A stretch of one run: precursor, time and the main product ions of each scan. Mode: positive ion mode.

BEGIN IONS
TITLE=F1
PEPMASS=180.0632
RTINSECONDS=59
124.0503 100
96.0540 14
142.0627 5
END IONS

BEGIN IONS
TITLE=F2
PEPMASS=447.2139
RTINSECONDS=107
182.0967 100
226.1234 81
183.0992 18
227.1259 15
211.0993 10
167.0736 9
271.1801 9
328.9968 2
228.1287 2
END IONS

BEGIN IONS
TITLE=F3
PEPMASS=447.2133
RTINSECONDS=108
182.0965 100
226.1227 66
227.1273 10
183.0993 10
167.0740 8
211.0986 6
271.1846 4
90.0921 3
END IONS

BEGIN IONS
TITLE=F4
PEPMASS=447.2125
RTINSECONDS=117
182.0964 100
226.1227 62
183.1003 15
227.1268 13
167.0742 12
211.1003 9
271.1809 6
287.1004 4
90.0905 3
END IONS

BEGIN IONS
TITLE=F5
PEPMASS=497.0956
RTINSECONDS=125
199.0947 100
198.0917 79
287.1011 53
184.0708 24
309.0827 17
232.9850 14
183.0695 14
200.0968 12
288.1099 9
153.0289 5
123.0515 5
270.0746 4
182.0949 4
289.1107 4
244.9799 3
310.0854 3
324.0256 3
281.0019 3
END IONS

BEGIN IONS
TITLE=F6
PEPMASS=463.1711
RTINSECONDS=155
182.0968 100
167.0732 27
183.0997 15
168.0765 4
END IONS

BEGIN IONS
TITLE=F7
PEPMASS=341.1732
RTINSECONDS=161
164.0707 100
136.0752 31
150.0550 10
165.0735 10
85.0277 6
113.0236 6
162.0545 6
180.0662 5
264.0860 5
122.0604 4
341.1734 4
141.0186 3
107.0500 3
144.1009 2
206.0795 2
188.0691 2
137.0788 2
131.0340 2
174.0572 2
103.0377 2
118.0646 2
END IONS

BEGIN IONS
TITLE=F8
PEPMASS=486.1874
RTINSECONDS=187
212.1074 100
483.2685 15
213.1101 13
310.1555 7
292.1432 5
277.1437 4
184.1127 4
311.1574 4
210.0905 4
484.2708 4
200.0919 4
293.1516 3
259.1335 2
265.1121 2
309.1314 2
486.1891 2
END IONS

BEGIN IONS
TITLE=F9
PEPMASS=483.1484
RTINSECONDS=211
293.1476 100
307.1155 38
305.1010 17
483.1491 13
294.1499 13
169.0593 5
481.1344 5
233.1178 4
306.1053 4
276.1245 4
308.1193 3
137.0626 3
152.0321 2
151.0483 2
END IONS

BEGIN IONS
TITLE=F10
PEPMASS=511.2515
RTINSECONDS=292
165.0903 100
335.2198 83
255.2120 43
202.9947 18
273.2214 16
333.2267 16
337.2310 16
301.2734 14
178.9891 13
END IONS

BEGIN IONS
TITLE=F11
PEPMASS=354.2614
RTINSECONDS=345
354.2633 100
99.0435 48
119.0852 5
END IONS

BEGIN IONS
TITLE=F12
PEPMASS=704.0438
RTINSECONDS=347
644.0105 100
437.1920 19
645.0184 12
646.0182 5
END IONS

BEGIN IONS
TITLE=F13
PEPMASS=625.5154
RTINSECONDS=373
622.0292 100
623.0311 31
540.0077 16
324.2522 9
477.9901 6
558.0181 5
393.9727 4
475.9911 4
541.0081 3
455.9875 3
325.2556 2
415.9690 2
END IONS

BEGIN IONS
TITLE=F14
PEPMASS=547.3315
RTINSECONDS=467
375.1738 100
319.1090 34
431.2351 32
376.1757 25
509.2803 18
432.2399 12
263.0436 10
487.2988 9
510.2789 8
320.1104 7
488.3023 5
377.1829 3
END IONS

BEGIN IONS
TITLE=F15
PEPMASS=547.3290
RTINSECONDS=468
375.1725 100
319.1102 47
431.2358 44
376.1765 33
509.2812 16
487.3007 14
432.2357 12
263.0493 11
510.2794 5
488.3056 5
377.1722 5
320.1091 5
END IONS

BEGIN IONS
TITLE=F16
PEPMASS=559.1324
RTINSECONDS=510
559.1317 100
END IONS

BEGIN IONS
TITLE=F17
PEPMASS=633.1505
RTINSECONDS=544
633.1495 100
357.0648 1
223.0640 1
END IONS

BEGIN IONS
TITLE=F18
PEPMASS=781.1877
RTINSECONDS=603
781.1893 100
357.0658 4
355.0689 4
356.0741 4
299.0630 3
223.0645 2
358.0649 2
300.0666 2
281.0511 2
372.1000 1
361.0255 1
149.0432 1
301.0583 1
373.1005 1
371.1011 1
282.0517 1
447.1193 1
431.0889 1
359.0332 1
225.0427 1
285.0160 1
225.0616 1
END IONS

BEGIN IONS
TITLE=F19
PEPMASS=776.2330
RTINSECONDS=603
355.0700 100
356.0716 43
371.1019 39
299.0629 33
359.0285 30
223.0624 30
429.0881 25
281.0511 25
357.0693 22
341.0192 20
285.0116 16
430.0947 12
372.1021 11
445.1209 10
297.0819 9
300.0694 9
373.0998 9
266.9986 9
360.0302 8
361.0272 7
358.0670 7
224.0641 6
END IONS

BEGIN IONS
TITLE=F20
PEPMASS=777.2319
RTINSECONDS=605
355.0702 100
371.1019 49
223.0656 37
299.0638 37
356.0707 34
359.0319 31
357.0721 28
285.0091 22
341.0182 21
281.0494 17
429.0883 15
372.1110 15
373.0792 14
361.0289 14
266.9987 13
225.0621 10
358.0670 10
445.1225 9
430.0973 9
297.0851 9
207.0311 8
END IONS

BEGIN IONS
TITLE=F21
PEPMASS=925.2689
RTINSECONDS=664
355.0709 100
371.1010 37
429.0870 36
356.0717 34
299.0631 31
357.0679 29
359.0292 26
285.0087 18
341.0213 18
372.1053 15
360.0304 12
281.0511 11
445.1170 11
431.0912 11
223.0618 10
430.0896 10
297.0815 9
342.0272 9
373.1024 8
224.0659 7
283.0540 7
358.0632 6
END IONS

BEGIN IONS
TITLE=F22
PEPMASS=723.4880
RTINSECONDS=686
685.4370 100
686.4409 29
663.4512 13
495.2678 12
607.3935 12
551.3297 10
664.4608 7
552.3320 6
608.3931 6
687.4450 4
496.2725 4
439.2057 3
END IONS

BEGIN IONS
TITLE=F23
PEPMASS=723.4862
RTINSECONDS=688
685.4365 100
686.4371 32
551.3347 13
607.3920 11
495.2682 10
663.4547 8
608.3915 6
496.2694 5
552.3322 5
664.4561 4
687.4431 3
497.2731 2
END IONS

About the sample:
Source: Homo sapiens
Instrument: maXis
Run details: clinical group: pregnant; material: urine; method: C18 RP-UHPLC, positive, Bruker maXis Impact; treatment: before probiotic supplement
Dataset: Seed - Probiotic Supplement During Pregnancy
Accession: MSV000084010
